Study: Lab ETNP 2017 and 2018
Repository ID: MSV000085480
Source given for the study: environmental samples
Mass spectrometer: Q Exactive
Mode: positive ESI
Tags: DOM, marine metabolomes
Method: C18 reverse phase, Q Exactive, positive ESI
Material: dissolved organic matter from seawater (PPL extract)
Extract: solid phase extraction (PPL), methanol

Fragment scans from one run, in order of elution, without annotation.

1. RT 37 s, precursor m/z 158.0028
strong (>30%): 125.0026 106.9920 97.0077
medium (5-30%): 78.9972
weak (<5%): 158.0031

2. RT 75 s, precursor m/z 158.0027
strong (>30%): 125.0025 106.9919 97.0076
medium (5-30%): 78.9972
weak (<5%): 158.0025 98.0600

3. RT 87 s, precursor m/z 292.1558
strong (>30%): 292.1555
weak (<5%): 276.6941 274.1465 274.1080 274.0813 260.1495 247.1070 246.1119 230.1551 228.1371 206.1181 192.1384 192.1022 186.0912 178.0860 176.0710 126.0548 98.0602

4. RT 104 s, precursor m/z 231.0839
strong (>30%): 231.0841
weak (<5%): 173.0786 171.0804 157.1015 119.0854

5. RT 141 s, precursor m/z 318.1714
strong (>30%): 318.1711
weak (<5%): 301.1535 301.1196 301.0856 300.1620 300.1277 300.0939 283.0813 277.1174 273.1232 272.1303 265.1073 258.0771 237.1122 219.1010 218.1175 206.1168 177.0905

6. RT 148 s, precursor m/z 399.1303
strong (>30%): 382.1161 381.1716 381.1227 364.1057 363.1112 353.1285 336.1104 335.1143 321.0981 317.1024 289.1075 275.0918 271.0967 229.0854 217.0859 201.0910 189.0911 173.0963

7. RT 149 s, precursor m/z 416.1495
strong (>30%): 399.1261 381.1187 363.1454 363.1071 353.1237 345.0973 335.1128 317.1018 289.1072
medium (5-30%): 398.1717 321.0971 317.1386 307.1184 303.0861 293.1008 275.0917 271.0975 229.0865

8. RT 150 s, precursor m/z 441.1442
strong (>30%): 423.1783 423.1309 406.1175 405.1193 395.1418 391.1127 387.1102 377.1285 363.1149 359.1137 345.1001 313.1071 299.0926 257.0817 227.1071 211.0752 201.0909 149.0599

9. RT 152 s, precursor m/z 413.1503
strong (>30%): 396.1322 395.1447 395.0999 381.1277 378.1191 377.1277 363.1179 359.1126 350.1266 349.1304 335.1188 331.1188 321.1001 303.0871 285.1117 229.0860 225.0908 213.0911

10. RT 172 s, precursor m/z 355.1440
strong (>30%): 355.1474 338.1248 337.1357 323.1235 319.1196 309.1377 291.1244 277.1152 273.1122 245.1171 231.1013 217.0855 189.0909 175.0754 173.0962 157.1008
medium (5-30%): 320.1146 159.0806

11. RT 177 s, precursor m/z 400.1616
strong (>30%): 400.1652 383.1320 365.1608 365.1228 347.1497 347.1122 337.1292 319.1177 301.1435 301.1069 291.1227 287.0917 273.1125 259.0972 245.1172
medium (5-30%): 319.1532 305.1017 231.1018

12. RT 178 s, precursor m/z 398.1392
strong (>30%): 381.1627 381.1109 380.1729 380.1310 366.1147 363.1450 363.1071 362.1230 348.1064 345.1336 345.0967 335.1132 334.1305 320.1143 317.1391 317.1021 303.1236 299.1282

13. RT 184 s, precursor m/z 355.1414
strong (>30%): 338.1232 337.1320 323.1227 319.1183 309.1368 291.1233 277.1103 273.1122 259.0969 249.1114 231.1014 217.1215 217.0863 203.1060 189.0909 187.1121 173.0959 117.0547

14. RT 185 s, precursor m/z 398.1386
strong (>30%): 381.1570 381.1177 380.1799 380.1299 366.1155 363.1451 363.1068 362.1249 348.1059 345.1335 335.1132 334.1308 320.1141 317.1388 299.1281
medium (5-30%): 335.1470 317.1022 271.1329

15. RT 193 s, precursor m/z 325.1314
strong (>30%): 325.1342 308.1499 307.1592 307.1203 293.1109 289.1077 279.1213 261.1118 247.0948 233.1158 219.1005 215.1065 201.0907 187.1117 175.1116 173.0962 159.0808 145.1014

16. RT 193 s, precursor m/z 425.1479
strong (>30%): 425.1439 407.1304 361.1270 347.1159 329.1028 315.1236 301.1081 255.1015 213.0909
medium (5-30%): 407.1792 389.1169 379.1390 343.1190 287.1280 283.0968 273.1123 269.1176 227.1067

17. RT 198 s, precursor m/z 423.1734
strong (>30%): 423.1698 405.1629 391.1508 387.1455 359.1518 327.1237 299.1287
medium (5-30%): 405.1182 373.1355 359.1075 345.1374 341.1390 317.1400 285.1134 271.0959 253.1231 239.1064 211.1118

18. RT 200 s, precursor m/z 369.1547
strong (>30%): 351.1465 333.1337 305.1388 305.1022 291.1234 287.1275 273.1129 259.1333 259.0967 245.1172 245.0805 231.1015 227.1065 217.1220 217.0862 189.0908 185.0961 173.0961

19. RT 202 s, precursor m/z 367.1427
strong (>30%): 367.1408 349.1299 331.1547 331.1179 321.1345 303.1234 289.1082 285.1122 275.1284 261.1115 257.1172 243.1017 229.1219 215.1067 201.0911
medium (5-30%): 335.1206 229.0865 197.0961

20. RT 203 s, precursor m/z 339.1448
strong (>30%): 322.1301 321.1359 307.1274 303.1232 293.1400 279.1261 275.1281 261.1089 257.1172 243.1013 233.1168 229.1216 215.1073 201.0907 189.0909 187.1119 173.0961 145.1012

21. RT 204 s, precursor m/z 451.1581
strong (>30%): 451.1636 433.1491
medium (5-30%): 419.1359 415.1347 401.1255 391.1419 387.1453 373.1342 369.1347 355.1188 327.1228 309.1121 299.1287 285.1127 281.1165 253.1228 239.1071 211.1115

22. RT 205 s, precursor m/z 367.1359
strong (>30%): 367.1405 349.1309 335.1216 331.1548 331.1176 321.1345 303.1595 303.1233 289.1089 271.0972 261.1130 257.1172 243.1017 229.1219 215.1068 201.0913 187.1116 173.0960

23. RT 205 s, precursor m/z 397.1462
strong (>30%): 397.1509 379.1369 365.1321 361.1282 351.1452 333.1335 319.1194 315.1229 301.1073 287.1284 273.1122 259.0961 255.1015 245.1174 231.1013 227.1071 213.0911 185.0960

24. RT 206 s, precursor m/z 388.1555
strong (>30%): 371.1329 353.1604 353.1227 339.1072 335.1489 335.1121 325.1280 321.0974 307.1541 307.1175 293.1020 289.1072 279.1228 275.0916 265.1074 261.1124 247.0964 219.1013

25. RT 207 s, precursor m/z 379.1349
strong (>30%): 379.1395 361.1692 361.1294 89.0598
medium (5-30%): 343.1548 333.1346 319.1212 315.1598 315.1234 301.1091 297.1487 287.1290 273.1133 269.1175 255.1014 227.1064 213.0913 133.0859

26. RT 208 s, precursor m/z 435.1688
strong (>30%): 435.1671 417.1587
medium (5-30%): 403.1496 399.1455 389.1644 371.1495 357.1349 353.1379 339.1209 329.1386 311.1285 297.1136 283.1339 251.1086 241.1223 237.1269 223.1121 119.0853

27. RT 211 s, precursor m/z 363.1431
strong (>30%): 363.1474 345.1350 299.1281
medium (5-30%): 345.1739 331.1254 317.1399 303.1259 299.1639 285.1129 271.1332 257.1164 253.1222 239.1067 229.1220 225.1270 211.1118 201.0912 171.1168

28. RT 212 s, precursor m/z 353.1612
strong (>30%): 353.1641 335.1507 335.1127 317.1390 289.1436 289.1079 275.1286 271.1328 257.1168 243.1379 229.1224 229.0865 215.1066 203.1062 201.0907 189.0907 187.1118 173.0961

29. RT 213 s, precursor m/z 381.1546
strong (>30%): 381.1577 363.1455 349.1366 345.1336 335.1505 321.1357 317.1388 303.1237 299.1280 285.1121 271.1330 257.1168 243.1014 239.1072 229.1215 215.1063 201.0906 157.1011

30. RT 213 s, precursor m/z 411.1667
strong (>30%): 393.1584 375.1440 361.1309 347.1490 333.1343 329.1384 315.1227 301.1431 287.1278 273.1121 269.1171 255.1014 245.1175 241.1221 227.1071 201.0909 199.1113 173.0960

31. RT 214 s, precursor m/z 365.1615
strong (>30%): 365.1635 347.1520 347.1120 329.1389 319.1548 319.1177 301.1434 287.1283 283.1329 259.1324 241.1221 227.1063 199.1114 171.1167
medium (5-30%): 231.1011 213.1270 173.0962 157.1012

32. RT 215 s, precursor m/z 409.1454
strong (>30%): 409.1491 391.1344 345.1336 299.1279 285.1121
medium (5-30%): 373.1238 363.1453 331.1190 327.1225 313.1070 303.1231 271.0967 257.1176 243.1015 241.1224 239.1066 215.1065 199.1116

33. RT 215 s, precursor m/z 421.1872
strong (>30%): 405.1577 391.1480 387.1424 373.1297 363.1483 359.1508 345.1359 341.1384 327.1231 313.1437 299.1282 285.1126 281.1171 271.1329 257.1161 253.1228 239.1075 211.1123

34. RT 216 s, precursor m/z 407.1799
strong (>30%): 407.1739 389.1634 371.1496 343.1544 329.1399 283.1334
medium (5-30%): 389.1220 375.1546 361.1257 325.1437 301.1116 297.1484 269.1175 255.1379 255.1007 227.1066 215.1067 213.0916

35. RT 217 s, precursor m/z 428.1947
strong (>30%): 411.1708 393.1549 393.1154 375.1439 365.1598 361.1280 347.1490 333.1336 329.1379 315.1226 287.1274
medium (5-30%): 379.1411 365.1222 351.1445 301.1432 301.1068 273.1122 269.1169

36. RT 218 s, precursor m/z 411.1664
strong (>30%): 393.1557 379.1448 375.1424 361.1302 347.1492 333.1342 329.1385 315.1229 301.1434 301.1073 287.1276 273.1122 269.1172 245.1169 241.0858 227.1072 215.1065 213.0911

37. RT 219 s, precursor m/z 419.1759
strong (>30%): 419.1733 401.1650
medium (5-30%): 387.1555 383.1496 373.1689 355.1539 341.1404 327.1590 313.1445 309.1484 295.1331 281.1171 267.1386 253.1230 201.0913 197.0960 157.1017 105.0698

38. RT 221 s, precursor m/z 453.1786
strong (>30%): 435.1691 421.1576 417.1560 403.1414 389.1629 375.1461 371.1510 357.1330 329.1387 315.1229 311.1273 297.1125 283.1329 269.1172 255.1020 241.1221 241.0863 213.0913

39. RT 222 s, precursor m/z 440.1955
strong (>30%): 423.1676 405.1555 387.1436 377.1602 359.1490 345.1340 327.1231 313.1434 299.1282
medium (5-30%): 405.1157 391.1418 373.1291 363.1449 341.1382 331.1545 285.1117 253.1229 227.1058

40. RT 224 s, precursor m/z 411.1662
strong (>30%): 411.1713 393.1543 375.1437 365.1620 361.1289 347.1492 333.1329 329.1386 315.1225 301.1437 287.1276 273.1126 269.1171 255.1023 241.1225 229.1221 227.1071 213.0913

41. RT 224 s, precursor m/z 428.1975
strong (>30%): 411.1678 393.1543 393.1154 379.1406 375.1440 365.1615 361.1283 351.1438 347.1492 333.1334 329.1380 319.1178 315.1224 301.1434 287.1277 273.1120
medium (5-30%): 301.1072 269.1174

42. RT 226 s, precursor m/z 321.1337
strong (>30%): 321.1353 303.1600 303.1235 285.1484 275.1645 275.1283 261.1138 257.1536 257.1174 243.1015 229.1221 215.1067 201.0904 187.1116 173.0961 171.1167 157.1010 145.1010

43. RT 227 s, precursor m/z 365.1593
strong (>30%): 365.1617 347.1496 329.1385 319.1550 301.1435 287.1282 273.1129 259.1330 255.1382 241.1224 227.1067 199.1118 171.1168
medium (5-30%): 283.1331 269.1174 245.1165 213.1270 157.1012

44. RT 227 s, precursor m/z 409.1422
strong (>30%): 409.1481 391.1329
medium (5-30%): 391.1862 373.1676 363.1438 345.1701 345.1331 331.1178 313.1067 303.1233 299.1280 285.1125 271.1326 271.0966 257.1177 243.1018 239.1069 227.1072

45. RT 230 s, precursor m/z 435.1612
strong (>30%): 435.1644
medium (5-30%): 417.1523 403.1423 389.1587 375.1449 371.1474 357.1338 343.1519 339.1231 329.1393 325.1434 311.1276 283.1334 269.1172 265.1226 241.1222 227.1066 213.0916

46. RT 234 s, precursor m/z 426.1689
strong (>30%): 409.1435 394.1505 391.1763 391.1383 377.1207 373.1651 373.1266 363.1439 349.1285 345.1701 345.1331 331.1545 331.1174 317.1385 313.1435 313.1070 299.1277 285.1122

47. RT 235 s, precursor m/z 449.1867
strong (>30%): 431.1741 417.1634 413.1567 403.1793 399.1474 385.1669 371.1503 353.1390 343.1536 325.1433 311.1281 307.1335 297.1483 283.1327 269.1170 265.1221 253.1221 223.1121

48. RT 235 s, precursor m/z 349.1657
strong (>30%): 349.1672 331.1544 313.1436 303.1594 303.1229 285.1483 285.1129 271.1330 257.1161 243.1379 243.1011 229.1219 225.1268 215.1067 201.0907 173.0960 171.1168 157.1008

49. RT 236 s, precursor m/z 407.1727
strong (>30%): 407.1708 389.1602 343.1543 329.1385 283.1330
medium (5-30%): 375.1492 371.1485 361.1660 325.1433 315.1591 311.1276 301.1436 297.1487 269.1175 255.1374 255.1015 241.1222 227.1068

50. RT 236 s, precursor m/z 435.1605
strong (>30%): 417.1961 417.1474 403.1392 399.1384 389.1595 375.1434 371.1465 357.1330 343.1556 339.1227 329.1381 325.1435 311.1274 297.1121 283.1332 269.1177 265.1225 223.1132

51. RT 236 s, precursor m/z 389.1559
strong (>30%): 389.1597
medium (5-30%): 371.1938 371.1477 357.1412 343.1553 329.1396 325.1423 297.1487 283.1330 269.1528 269.1179 265.1237 255.1386 237.1274 227.1079 223.1123 109.0646 83.0493

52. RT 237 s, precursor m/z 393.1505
strong (>30%): 393.1534 375.1443 329.1387
medium (5-30%): 375.1828 357.1703 357.1328 347.1492 333.1343 315.1231 301.1437 297.1120 287.1282 283.1330 269.1175 255.1386 255.1013 241.1223 227.1069

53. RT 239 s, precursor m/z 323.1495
strong (>30%): 323.1526 305.1392 287.1280 277.1437 263.1288 259.1329 245.1171 231.1377 217.1224 203.1064 199.1112 189.1271 189.0907 175.1116 171.1169 161.0960 157.1010 145.1010

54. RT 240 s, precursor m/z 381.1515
strong (>30%): 381.1544 363.1438 349.1306 335.1491 331.1184 317.1389 303.1232 299.1282 289.1439 285.1122 275.1280 271.1331 257.1175 243.1017 229.1224 215.1068 173.0960 157.1011

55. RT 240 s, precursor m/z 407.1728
strong (>30%): 407.1706 389.1586 343.1539 329.1391 283.1330
medium (5-30%): 375.1477 371.1470 361.1652 357.1345 315.1600 311.1277 301.1436 287.1276 269.1174 255.1379 241.1225 227.1067 157.1014

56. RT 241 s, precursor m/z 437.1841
strong (>30%): 419.1744 401.1590 387.1466 373.1669 359.1498 355.1539 341.1389 331.1542 327.1228 313.1434 299.1277 295.1328 281.1172 269.1173 253.1232 239.1074 227.1064 225.1269

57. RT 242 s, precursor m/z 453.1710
strong (>30%): 435.1638 403.1367 389.1607 375.1428 357.1328 343.1179 329.1386 315.1233 311.1280 301.1070 297.1121 287.1281 283.1332 269.1175 267.1382 257.1176 241.1227 229.1220

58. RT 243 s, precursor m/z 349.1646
strong (>30%): 349.1670 331.1543 313.1434 303.1593 289.1441 285.1485 271.1332 257.1540 257.1164 243.1379 243.1013 229.1222 215.1067 187.1118 173.0961 171.1169 161.0960 157.1014

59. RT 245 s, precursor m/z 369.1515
strong (>30%): 351.1425 333.1328 319.1180 305.1386 291.1228 273.1123 263.1278 259.1329 245.1171 231.1013 217.1224 217.0863 203.1069 199.1114 189.0909 161.0960 159.1169 157.1011

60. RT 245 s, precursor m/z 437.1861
strong (>30%): 437.1861 419.1694 405.1620 387.1435 373.1664 359.1503 341.1387 313.1434 299.1280 295.1332 285.1122 267.1379 253.1231 239.1078
medium (5-30%): 401.1590 327.1225 285.1487 257.1171

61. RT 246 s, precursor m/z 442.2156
strong (>30%): 425.1891 407.1737 407.1306 393.1610 389.1590 379.1798 379.1321 375.1460 361.1651 347.1489 347.1115 333.1331 329.1383 315.1227 301.1434 287.1277 273.1119 269.1172

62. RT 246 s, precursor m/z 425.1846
strong (>30%): 407.1726 389.1584 375.1445 361.1646 347.1493 329.1385 315.1224 311.1274 301.1434 287.1277 283.1330 273.1123 269.1172 259.1327 241.1230 227.1073 215.1064 199.1120

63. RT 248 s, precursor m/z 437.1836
strong (>30%): 419.1692 405.1603 387.1455 373.1657 359.1495 341.1382 327.1553 327.1262 313.1434 299.1280 295.1325 285.1483 271.1331 267.1382 257.1167 253.1245 239.1076 211.1117

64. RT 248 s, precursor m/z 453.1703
strong (>30%): 435.1595 421.1499 403.1336 389.1608 375.1442 357.1332 343.1176 329.1381 315.1229 311.1277 297.1487 297.1122 283.1329 269.1172 255.1019 241.1224 231.1010 227.1069

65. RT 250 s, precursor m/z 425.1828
strong (>30%): 425.1840 407.1709 389.1587 375.1439 361.1667 347.1495 343.1546 333.1335 329.1388 315.1222 301.1435 287.1280 283.1325 269.1172 245.1175 241.1224 229.1222 227.1074

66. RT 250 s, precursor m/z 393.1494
strong (>30%): 393.1529
medium (5-30%): 375.1816 375.1436 361.1287 357.1708 347.1487 333.1335 329.1391 315.1593 315.1226 301.1438 297.1484 287.1283 269.1181 255.1012 241.1222 227.1067 199.1118

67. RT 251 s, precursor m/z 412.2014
strong (>30%): 395.1731 377.1595 363.1442 359.1489 349.1647 345.1331 335.1487 331.1542 317.1387 299.1277 271.1332 202.1586
medium (5-30%): 349.1271 313.1436 303.1590 289.1430 285.1483 229.1222

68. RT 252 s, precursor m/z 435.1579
strong (>30%): 417.2035 417.1454 403.1354 389.1560 371.1898 357.1322 353.1758 343.1551 339.1602 329.1390 325.1439 311.1649 311.1284 297.1485 297.1124 255.1382 253.1231 241.1229

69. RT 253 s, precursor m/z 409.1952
strong (>30%): 391.1805 391.1284 359.1488 345.1718 331.1517 327.1571 313.1412 299.1257 285.1462 285.1102 271.1310 267.1381 257.1166 253.1229 243.1382 243.1019 229.1224 157.1009

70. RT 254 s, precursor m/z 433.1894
strong (>30%): 433.1902
medium (5-30%): 415.1790 415.1359 387.1830 369.1711 355.1537 351.1586 337.1423 327.1586 313.1432 309.1479 295.1328 281.1533 267.1368 253.1221 209.1321 173.0960 119.0857

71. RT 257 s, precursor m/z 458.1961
strong (>30%): 423.1630 409.1487 405.1493 395.1716 391.1368 381.1548 377.1602 363.1440 349.1276 345.1331 331.1174 317.1384 313.1073 303.1226 285.1126 275.1284 257.1175 215.1073

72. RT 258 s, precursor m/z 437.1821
strong (>30%): 419.1685 405.1564 401.1553 387.1416 373.1634 359.1493 341.1381 331.1538 327.1258 313.1432 299.1280 295.1331 281.1170 271.1324 267.1384 253.1231 215.1066 211.1117

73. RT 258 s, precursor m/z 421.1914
strong (>30%): 421.1895 403.1788 357.1700 343.1544 325.1438 297.1484
medium (5-30%): 403.1364 389.1641 385.1660 375.1836 329.1391 315.1594 315.1229 311.1281 283.1330 269.1185 241.1228 227.1066

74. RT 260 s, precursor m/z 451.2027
strong (>30%): 451.2042 433.1474 373.1664 355.1540 327.1591 313.1438 299.1266 295.1330 285.1483 285.1114 267.1382 253.1230 239.1067 227.1068 215.1069 211.1116 189.0907 109.0647
